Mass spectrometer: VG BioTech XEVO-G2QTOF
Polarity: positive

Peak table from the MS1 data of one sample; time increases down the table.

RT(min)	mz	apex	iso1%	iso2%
11.17	391.288	3.6e2	-	-
11.17	594.267	4.9e2	-	-
11.17	240.160	4.7e2	-	-
11.17	254.157	3.0e2	-	-
11.17	171.151	4.8e2	-	-
11.18	283.269	5.0e2	-	-
11.18	592.251	3.3e2	-	-
11.18	200.167	4.1e2	-	-
11.18	187.125	3.4e2	-	-
11.18	354.409	4.5e2	-	-
11.18	251.183	4.4e2	-	-
11.19	649.420	3.8e2	-	-
11.19	381.243	3.1e2	-	-
11.19	158.117	4.4e2	-	-
11.19	628.503	3.0e2	-	-
11.19	240.159	6.4e2	-	-
11.19	245.114	4.2e2	-	-
11.19	279.235	2.9e2	-	-
11.20	228.194	4.7e2	-	-
11.20	283.261	3.8e2	-	-
11.20	591.260	4.1e2	-	-
11.20	256.264	3.5e2	-	-
11.20	240.155	5.1e2	-	-
11.20	200.163	4.4e2	-	-
11.20	295.225	3.0e2	-	-
11.21	143.125	3.4e2	-	-
11.21	281.251	4.3e2	-	-
11.21	202.182	3.3e2	-	-
11.21	124.084	3.6e2	-	-
11.21	242.284	3.1e2	-	-
11.21	540.448	3.0e2	-	-
11.22	235.182	4.1e2	-	-
11.22	272.273	3.7e2	-	-
11.22	251.185	3.7e2	-	-
11.22	279.231	3.5e2	-	-
11.22	207.163	2.9e2	-	-
11.22	245.116	4.9e2	-	-
11.23	473.320	3.3e2	-	-
11.23	289.143	2.9e2	-	-
11.23	600.414	6.6e2	-	-
11.23	589.240	4.1e2	-	-
11.23	617.413	3.1e2	-	-
11.23	649.440	3.0e2	-	-
11.23	661.409	7.8e2	-	-
11.23	256.260	2.9e2	-	-
11.23	479.281	7.3e2	-	-
11.23	240.159	5.0e2	-	-
11.23	189.960	3.0e2	-	-
11.24	335.197	3.3e2	-	-
11.24	517.351	4.2e2	-	-
11.24	391.341	3.6e2	-	-
11.24	616.409	3.5e2	-	-
11.24	496.422	3.4e2	-	-
11.24	605.400	3.0e2	-	-
11.24	299.701	4.0e2	-	-
11.24	191.958	3.0e2	-	-
11.24	228.196	3.9e2	-	-
11.24	163.112	3.5e2	-	-
11.25	207.158	5.3e2	-	-
11.25	200.164	4.5e2	-	-
11.25	391.278	3.2e2	-	-
11.25	661.393	3.3e2	-	-
11.25	245.113	5.5e2	-	-
11.26	111.020	4.5e2	-	-
11.26	289.140	4.0e2	-	-
11.26	299.200	4.5e2	-	-
11.26	153.138	6.7e2	14	-
11.26	182.190	3.3e2	-	-
11.27	365.165	3.0e2	-	-
11.27	283.264	3.0e2	-	-
11.27	422.300	7.8e2	23	-
11.28	339.340	6.4e2	-	-
11.28	589.244	3.0e2	-	-
11.28	207.159	4.8e2	-	-
11.28	158.118	4.9e2	-	-
11.29	181.126	3.8e2	-	-
11.29	279.096	3.0e2	-	-
11.29	385.348	3.8e2	-	-
11.29	271.278	3.4e2	-	-
11.30	202.182	3.1e2	-	-
11.30	142.097	3.1e2	-	-
11.30	354.409	5.5e2	-	-
11.30	236.142	3.2e2	-	-
11.30	423.312	2.9e2	-	-
11.30	200.168	3.7e2	-	-
11.31	661.407	6.1e2	34	-
11.31	289.141	5.4e2	-	-
11.31	299.201	5.2e2	-	-
11.31	271.274	3.9e2	-	-
11.31	171.149	6.3e2	-	-
11.31	385.343	3.3e2	-	-
11.31	181.124	6.5e2	-	-
11.31	479.280	6.9e2	-	-
11.31	299.702	2.9e2	-	-
11.32	615.405	4.6e2	-	-
11.32	271.279	3.7e2	-	-
11.32	242.284	3.1e2	-	-
11.32	600.410	7.7e2	-	-
11.32	181.121	6.6e2	-	-
11.32	254.154	4.2e2	-	-
11.32	143.129	3.1e2	-	-
11.33	202.179	4.1e2	-	-
11.33	381.239	3.7e2	-	-
11.33	112.086	4.1e2	-	-
11.33	367.188	4.3e2	-	-
11.34	142.098	3.4e2	-	-
11.34	423.310	3.2e2	-	-
11.34	525.224	3.0e2	-	-
11.34	299.699	3.0e2	-	-
11.34	245.115	6.2e2	-	-
11.34	299.200	6.6e2	-	-
11.34	354.410	4.6e2	-	-
11.34	339.348	4.4e2	-	-
11.35	599.416	5.6e2	-	-
11.35	251.184	4.0e2	-	-
11.35	600.428	3.0e2	-	-
11.35	236.142	4.2e2	-	-
11.35	349.172	3.4e2	-	-
11.35	234.963	3.2e2	-	-
11.35	143.125	4.0e2	-	-
11.36	349.178	4.8e2	-	-
11.36	365.172	3.4e2	-	-
11.36	158.117	6.1e2	-	-
11.36	289.143	3.8e2	-	-
11.36	181.122	3.6e2	-	-
11.36	422.307	6.9e2	27	-
11.36	112.087	4.7e2	-	-
11.36	184.133	7.7e2	-	-
11.36	207.160	4.5e2	-	-
11.37	289.139	4.1e2	-	-
11.37	130.159	6.4e2	-	-
11.37	240.160	6.1e2	-	-
11.37	384.350	3.8e2	-	-
11.37	181.122	3.5e2	-	-
11.38	384.342	4.0e2	-	-
11.38	299.197	3.4e2	-	-
11.38	202.182	3.1e2	-	-
11.38	189.962	2.9e2	-	-
11.38	235.177	2.9e2	-	-
11.38	236.143	4.1e2	-	-
11.39	335.199	3.4e2	-	-
11.39	207.156	2.9e2	-	-
11.39	226.176	4.1e2	-	-
11.39	236.963	3.0e2	-	-
11.40	289.137	3.9e2	-	-
11.40	184.136	3.5e2	-	-
11.40	226.183	3.4e2	-	-
11.40	153.138	7.3e2	-	-
11.40	639.278	3.9e2	-	-
11.40	245.113	7.8e2	-	-
11.40	1214.569	3.0e2	-	-
11.41	647.249	6.9e2	-	-
11.41	354.413	3.6e2	34	-
11.41	1213.568	4.9e2	60	-
11.41	651.281	4.9e2	-	-
11.41	111.021	3.1e2	-	-
11.41	655.277	6.4e2	-	-
11.41	254.159	3.1e2	-	-
11.41	171.149	5.9e2	-	-
11.41	1213.590	3.8e2	77	-
11.41	610.191	3.3e2	-	-
11.42	639.272	5.1e2	-	-
11.42	610.294	3.6e2	-	-
11.42	112.089	2.9e2	-	-
11.45	153.138	5.6e2	-	-
11.45	254.153	5.0e2	-	-
11.45	236.145	3.2e2	-	-
11.46	112.086	3.7e2	-	-
11.46	422.307	3.9e2	-	-
11.47	289.141	5.8e2	-	-
11.47	631.126	3.2e2	-	-
11.47	143.124	4.1e2	-	-
11.47	182.190	3.5e2	-	-
11.47	610.195	3.2e2	-	-
11.47	200.165	3.0e2	-	-
11.47	226.180	4.5e2	-	-
11.47	606.283	3.2e2	-	-
11.47	207.158	3.7e2	-	-
11.47	354.417	3.1e2	-	-
11.48	184.133	5.9e2	-	-
11.48	335.201	3.1e2	-	-
11.48	158.117	4.3e2	-	-
11.49	289.146	4.4e2	-	-
11.49	430.256	4.3e2	-	-
11.49	610.177	3.2e2	-	-
11.49	153.137	4.3e2	-	-
11.49	146.984	4.0e2	-	-
11.49	187.126	3.3e2	-	-
11.49	436.337	4.9e2	-	-
11.49	124.089	4.5e2	-	-
11.49	436.343	4.3e2	-	-
11.49	182.192	2.9e2	-	-
11.49	284.331	2.9e2	-	-
11.49	167.034	7.0e2	12	-
11.50	431.244	6.0e2	-	-
11.50	311.316	3.7e2	-	-
11.50	942.638	4.1e2	-	-
11.50	242.285	3.4e2	-	-
11.50	354.411	6.8e2	-	-
11.50	282.304	4.5e2	-	-
11.50	942.622	6.3e2	-	-
11.50	986.644	3.9e2	-	-
11.50	200.164	3.4e2	-	-
11.50	236.143	3.2e2	-	-
11.51	608.289	2.9e2	-	-
11.51	942.597	4.3e2	-	-
11.51	349.178	3.4e2	-	-
11.51	479.821	2.9e2	-	-
11.51	336.330	7.6e2	21	-
11.51	279.161	7.3e2	-	-
11.51	289.143	4.4e2	-	-
11.51	207.163	3.1e2	-	-
11.51	351.195	3.1e2	-	-
11.52	143.126	3.6e2	-	-
11.52	899.597	4.9e2	55	-
11.52	393.295	3.3e2	-	-
11.52	371.314	3.6e2	31	-
11.52	490.291	5.4e2	55	-
11.52	335.197	3.2e2	-	-
11.53	832.633	6.3e2	-	-
11.53	855.568	5.2e2	-	-
11.53	767.530	3.2e2	-	-
11.53	854.555	5.5e2	-	-
11.53	279.165	3.7e2	-	-
11.53	143.128	2.9e2	-	-
11.53	480.326	3.3e2	-	-
11.53	490.798	2.9e2	-	-
11.53	985.643	6.4e2	43	-
11.53	409.272	4.5e2	34	-
11.53	371.320	3.7e2	-	-
11.53	876.654	3.4e2	-	-
11.53	942.611	6.2e2	51	-
11.53	167.035	5.6e2	-	-
11.53	363.155	3.3e2	-	-
11.54	289.143	6.4e2	-	-
11.54	251.188	3.0e2	-	-
11.54	512.313	4.1e2	-	-
11.54	111.021	3.8e2	-	-
11.54	335.200	3.8e2	-	-
11.54	767.516	4.2e2	-	-
11.54	367.187	3.2e2	-	-
11.54	351.196	3.0e2	-	-
11.55	876.658	3.9e2	-	-
11.55	811.529	3.7e2	-	-
11.55	490.296	3.1e2	-	-
11.55	234.963	2.9e2	-	-
11.55	985.668	3.9e2	-	-
11.55	338.340	3.8e2	-	-
11.55	392.298	3.5e2	-	-
11.55	700.573	5.1e2	23	-
11.55	171.150	4.3e2	-	-
11.55	534.318	3.2e2	47	-
11.55	430.240	4.5e2	-	-
11.55	468.274	3.7e2	-	-
11.56	354.409	4.8e2	-	-
11.56	657.535	4.0e2	-	-
11.56	899.601	5.0e2	-	-
11.56	657.546	3.1e2	-	-
11.56	788.610	5.4e2	-	-
11.56	767.500	3.5e2	-	-
11.56	745.586	3.0e2	-	-
11.56	811.545	5.8e2	-	-
11.56	512.300	4.8e2	-	-
11.56	876.671	4.6e2	-	-
11.56	701.554	4.5e2	-	-
11.56	679.458	4.6e2	25	-
11.56	289.148	3.7e2	-	-
11.57	942.621	6.4e2	-	-
11.57	788.596	5.8e2	37	-
11.57	810.522	4.7e2	-	-
11.57	679.466	5.3e2	-	-
11.57	832.647	4.6e2	-	-
11.57	354.415	3.6e2	-	-
11.57	236.142	3.0e2	-	-
11.57	612.507	7.9e2	32	14
11.57	207.160	2.9e2	-	-
11.57	590.409	5.7e2	-	-
11.57	744.585	7.5e2	-	-
11.58	245.115	7.6e2	10	-
11.58	104.107	6.2e2	-	-
11.58	585.447	5.2e2	-	-
11.58	586.462	3.5e2	-	-
11.58	942.611	5.7e2	35	-
11.58	635.428	4.5e2	-	-
11.58	723.493	5.3e2	-	-
11.58	143.126	3.4e2	-	-
11.58	479.819	3.1e2	-	-
11.58	585.461	5.5e2	-	-
11.58	490.288	4.6e2	-	-
11.58	832.621	3.7e2	-	-
11.58	590.415	5.7e2	-	-
11.58	226.179	3.8e2	-	-
11.58	338.343	3.3e2	-	-
11.59	744.600	4.7e2	29	-
11.59	281.297	3.5e2	-	-
11.59	585.436	3.2e2	-	-
11.59	349.180	3.3e2	-	-
11.59	635.436	5.5e2	13	-
11.59	613.511	4.5e2	-	-
11.59	897.571	6.8e2	-	-
11.59	741.348	4.0e2	73	-
11.59	254.155	3.8e2	-	-
11.59	899.616	3.5e2	-	-
11.59	612.490	3.4e2	-	-
11.59	153.139	6.3e2	-	-
11.59	720.385	4.5e2	-	-
11.59	899.592	4.0e2	-	-
11.60	429.238	6.1e2	-	-
11.60	591.402	3.0e2	-	-
11.60	787.449	7.3e2	-	-
11.60	586.456	6.8e2	-	-
11.60	941.599	4.0e2	-	-
11.60	767.530	6.0e2	-	-
11.60	719.363	5.7e2	-	-
11.60	146.982	5.3e2	-	-
11.60	723.485	4.2e2	-	-
11.60	184.130	3.3e2	-	-
11.60	701.565	3.2e2	-	-
11.61	767.512	3.8e2	-	-
11.61	596.509	3.7e2	-	-
11.61	569.489	3.4e2	-	-
11.61	429.241	3.4e2	-	-
11.61	464.430	4.6e2	-	-
11.61	546.395	3.7e2	-	-
11.61	234.965	3.4e2	-	-
11.61	788.449	3.1e2	42	-
11.61	524.455	8.0e2	-	-
11.61	678.450	5.9e2	-	-
11.61	502.350	4.1e2	51	-
11.61	508.456	4.0e2	-	-
11.61	833.635	3.3e2	-	-
11.61	226.177	3.1e2	-	-
11.61	502.358	5.8e2	-	-
11.61	289.142	5.6e2	-	-
11.61	480.420	4.1e2	-	-
11.61	678.479	4.1e2	35	-
11.61	679.465	4.0e2	-	-
11.61	349.176	3.4e2	-	-
11.61	612.494	7.4e2	-	-
11.61	788.467	3.9e2	-	-
11.61	701.556	3.9e2	-	-
11.61	792.568	3.6e2	-	-
11.61	591.405	3.3e2	-	-
11.62	225.168	6.1e2	-	-
11.62	741.342	4.6e2	-	-
11.62	760.406	4.5e2	-	-
11.62	547.376	4.2e2	-	-
11.62	184.133	4.1e2	-	-
11.62	657.540	4.0e2	-	-
11.62	656.549	4.1e2	-	-
11.62	234.960	3.1e2	-	-
11.62	811.555	4.2e2	-	-
11.62	700.539	4.0e2	-	-
11.62	226.182	3.9e2	-	-
11.62	289.145	3.6e2	-	-
11.62	720.388	3.0e2	-	-
11.62	236.140	3.0e2	-	-
11.63	158.118	4.8e2	-	-
11.63	153.136	4.0e2	-	-
11.63	236.962	3.0e2	-	-
11.63	413.311	5.1e2	-	-
11.63	781.384	3.4e2	46	-
11.63	207.157	2.9e2	-	-
11.63	612.516	6.6e2	-	-
11.63	760.419	4.8e2	-	-
11.63	810.529	4.2e2	-	-
11.63	202.180	3.2e2	-	-
11.63	766.544	3.0e2	-	-
11.63	524.454	5.1e2	-	-
11.63	490.287	3.2e2	-	-
11.64	679.344	4.4e2	-	-
11.64	254.154	3.7e2	-	-
11.64	766.530	5.2e2	-	-
11.64	240.158	4.3e2	-	-
11.64	759.432	3.9e2	-	-
11.64	236.147	3.0e2	-	-
11.64	171.149	5.3e2	-	-
11.64	854.550	3.6e2	-	-
11.64	811.537	3.2e2	-	-
11.64	788.476	2.9e2	-	-
11.64	810.561	3.1e2	-	-
11.64	289.143	6.4e2	-	-
11.65	457.326	7.7e2	-	-
11.65	759.399	6.9e2	40	-
11.65	678.474	5.9e2	-	-
11.65	764.525	5.5e2	-	-
11.65	679.351	5.2e2	-	-
11.65	124.087	4.9e2	-	-
11.65	590.402	3.9e2	-	-
11.65	634.431	4.9e2	-	-
11.65	941.598	3.3e2	-	-
11.65	876.655	3.1e2	-	-
11.65	236.141	3.1e2	-	-
11.65	508.469	3.0e2	-	-
11.65	700.572	3.2e2	-	-
11.65	719.364	2.9e2	-	-
11.65	854.570	6.4e2	-	-
11.65	225.171	5.6e2	-	-
11.65	721.472	6.0e2	-	-
11.65	787.476	5.4e2	-	-
